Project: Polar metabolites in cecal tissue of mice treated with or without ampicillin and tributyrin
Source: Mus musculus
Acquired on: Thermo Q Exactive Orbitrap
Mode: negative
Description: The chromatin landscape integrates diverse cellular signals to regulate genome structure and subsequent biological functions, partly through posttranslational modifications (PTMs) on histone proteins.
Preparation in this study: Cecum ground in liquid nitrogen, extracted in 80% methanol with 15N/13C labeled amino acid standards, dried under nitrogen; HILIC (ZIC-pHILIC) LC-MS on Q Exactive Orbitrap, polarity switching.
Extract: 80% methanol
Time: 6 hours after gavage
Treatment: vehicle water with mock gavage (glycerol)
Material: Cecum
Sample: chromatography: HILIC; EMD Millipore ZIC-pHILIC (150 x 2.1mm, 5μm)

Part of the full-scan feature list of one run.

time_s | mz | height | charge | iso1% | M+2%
288 | 664.420 | 2.1e5 | - | - | -
288 | 461.250 | 2.1e5 | 2 | 54 | -
288 | 528.264 | 2.1e5 | - | - | -
288 | 822.530 | 2.0e5 | 1 | 55 | -
288 | 449.255 | 1.9e5 | - | - | -
288 | 479.336 | 1.8e5 | - | - | -
288 | 477.322 | 1.7e5 | - | - | -
288 | 493.317 | 1.6e5 | - | - | -
288 | 461.328 | 1.6e5 | - | - | -
288 | 504.265 | 1.6e5 | - | - | -
288 | 455.282 | 1.4e5 | - | - | -
288 | 507.331 | 1.4e5 | - | - | -
288 | 549.306 | 1.4e5 | - | - | -
288 | 725.388 | 1.3e5 | - | - | -
288 | 491.338 | 1.3e5 | - | - | -
288 | 523.362 | 1.3e5 | - | - | -
288 | 537.343 | 1.3e5 | - | - | -
288 | 471.169 | 1.2e5 | - | - | -
288 | 489.285 | 1.1e5 | - | - | -
288 | 872.639 | 1.1e5 | - | - | -
288 | 795.541 | 1.0e5 | - | - | -
288 | 548.264 | 1.0e5 | - | - | -
288 | 511.327 | 9.7e4 | - | - | -
288 | 542.312 | 9.6e4 | - | - | -
288 | 585.308 | 9.4e4 | - | - | -
288 | 853.581 | 8.7e4 | - | - | -
288 | 553.283 | 8.5e4 | - | - | -
288 | 838.525 | 8.0e4 | - | - | -
288 | 839.603 | 7.5e4 | - | - | -
288 | 700.529 | 7.3e4 | - | - | -
288 | 525.252 | 7.3e4 | - | - | -
288 | 491.301 | 7.3e4 | - | - | -
288 | 559.295 | 7.0e4 | - | - | -
288 | 555.299 | 6.9e4 | - | - | -
290 | 99.009 | 5.6e5 | - | - | -
290 | 173.009 | 5.0e5 | - | - | -
290 | 189.113 | 4.8e5 | - | - | -
290 | 171.103 | 4.6e5 | - | - | -
290 | 255.088 | 4.4e5 | 2 | 20 | -
290 | 103.022 | 4.2e5 | - | - | -
290 | 359.190 | 4.0e5 | - | - | -
290 | 243.124 | 3.6e5 | - | - | -
290 | 436.283 | 3.5e5 | - | - | -
290 | 173.118 | 3.0e5 | - | - | -
290 | 343.212 | 3.0e5 | 1 | 21 | -
290 | 249.078 | 2.9e5 | - | - | -
290 | 57.034 | 2.7e5 | - | - | -
290 | 275.131 | 2.5e5 | 2 | 38 | -
290 | 289.128 | 2.5e5 | 2 | 27 | -
290 | 155.108 | 2.3e5 | - | - | -
290 | 143.071 | 2.3e5 | - | - | -
290 | 83.014 | 2.1e5 | - | - | -
290 | 375.185 | 1.9e5 | - | - | -
290 | 241.108 | 1.9e5 | - | - | -
290 | 127.076 | 1.8e5 | - | - | -
290 | 260.125 | 1.8e5 | - | - | -
290 | 138.020 | 1.6e5 | - | - | -
290 | 274.123 | 1.6e5 | - | - | -
290 | 245.082 | 1.5e5 | - | - | -
290 | 228.160 | 1.5e5 | - | - | -
290 | 121.030 | 1.5e5 | - | - | -
290 | 345.228 | 1.5e5 | - | - | -
290 | 323.106 | 1.4e5 | - | - | -
290 | 327.218 | 1.3e5 | - | - | -
290 | 202.109 | 1.2e5 | - | - | -
290 | 165.056 | 1.1e5 | - | - | -
290 | 401.164 | 1.1e5 | - | - | -
290 | 172.098 | 1.1e5 | - | - | -
290 | 149.994 | 1.0e5 | - | - | -
290 | 369.228 | 9.7e4 | - | - | -
290 | 283.648 | 8.4e4 | - | - | -
290 | 217.108 | 8.2e4 | - | - | -
290 | 201.113 | 7.6e4 | - | - | -
290 | 143.035 | 7.4e4 | - | - | -
290 | 115.004 | 7.2e4 | - | - | -
290 | 423.275 | 7.0e4 | - | - | -
290 | 97.030 | 7.0e4 | - | - | -
290 | 317.139 | 6.8e4 | - | - | -
290 | 153.056 | 6.5e4 | - | - | -
290 | 283.046 | 6.3e4 | - | - | -
290 | 351.184 | 6.1e4 | - | - | -
290 | 403.249 | 5.9e4 | - | - | -
290 | 169.087 | 5.8e4 | - | - | -
290 | 231.087 | 5.8e4 | - | - | -
290 | 204.070 | 5.7e4 | - | - | -
290 | 393.195 | 5.7e4 | - | - | -
290 | 207.051 | 5.4e4 | - | - | -
290 | 257.103 | 5.2e4 | - | - | -
290 | 138.056 | 4.8e4 | - | - | -
290 | 517.281 | 5.7e5 | 1 | 23 | -
290 | 872.602 | 5.5e5 | 1 | 38 | -
290 | 489.323 | 5.4e5 | - | - | -
290 | 597.305 | 5.3e5 | 1 | 39 | -
290 | 621.305 | 5.0e5 | 1 | 29 | -
290 | 466.331 | 4.7e5 | 1 | 44 | -
290 | 870.586 | 4.6e5 | 1 | 61 | -
290 | 551.269 | 4.6e5 | - | - | -
290 | 466.294 | 4.1e5 | 1 | 27 | -
290 | 579.263 | 3.7e5 | 1 | 38 | -
290 | 496.304 | 3.5e5 | 1 | 32 | -
